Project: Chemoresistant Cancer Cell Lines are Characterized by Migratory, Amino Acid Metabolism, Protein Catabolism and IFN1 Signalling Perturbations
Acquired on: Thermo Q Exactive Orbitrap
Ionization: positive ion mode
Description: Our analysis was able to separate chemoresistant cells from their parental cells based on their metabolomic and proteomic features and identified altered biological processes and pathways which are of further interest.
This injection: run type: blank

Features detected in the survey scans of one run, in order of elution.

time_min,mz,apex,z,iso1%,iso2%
26.33,146.9999,1.3e5,-,-,-
26.33,146.9647,1.2e5,-,-,-
26.33,422.7441,9.3e4,-,-,-
26.33,133.9601,8.4e4,-,-,-
26.33,324.8656,7.9e4,-,-,-
26.35,185.1538,5.0e5,-,-,-
26.35,212.1229,4.6e5,-,-,-
26.35,145.0059,2.4e5,-,-,-
26.35,331.8131,9.2e4,-,-,-
26.35,127.0868,6.4e4,-,-,-
26.35,258.1548,5.9e4,-,-,-
26.37,103.9509,7.6e4,-,-,-
26.37,92.0581,7.1e4,-,-,-
26.38,144.9594,2.2e5,-,-,-
26.38,419.0564,1.0e5,-,-,-
26.38,144.0658,9.0e4,-,-,-
26.38,163.9882,6.1e4,-,-,-
26.40,149.1327,1.4e5,-,-,-
26.41,144.9668,2.9e5,-,-,-
26.41,130.9330,1.6e5,-,-,-
26.41,233.9274,1.1e5,-,-,-
26.43,88.0756,2.3e5,-,-,-
26.43,145.0285,1.5e5,-,-,-
26.43,245.1864,8.9e4,-,-,-
26.43,372.2488,8.9e4,-,-,-
26.43,90.0551,8.8e4,-,-,-
26.43,129.0548,7.5e4,-,-,-
26.45,212.0678,4.9e5,-,-,-
26.45,102.0551,2.2e5,-,-,-
26.45,146.9926,1.6e5,-,-,-
26.45,219.8992,1.1e5,-,-,-
26.45,158.0815,9.5e4,-,-,-
26.45,229.1551,8.7e4,-,-,-
26.45,133.9681,7.2e4,-,-,-
26.46,101.9538,1.2e5,-,-,-
26.46,289.0970,9.7e4,-,-,-
26.46,217.9504,7.4e4,-,-,-
26.46,121.9706,6.2e4,-,-,-
26.48,236.8981,6.9e4,-,-,-
26.48,101.0713,5.3e4,-,-,-
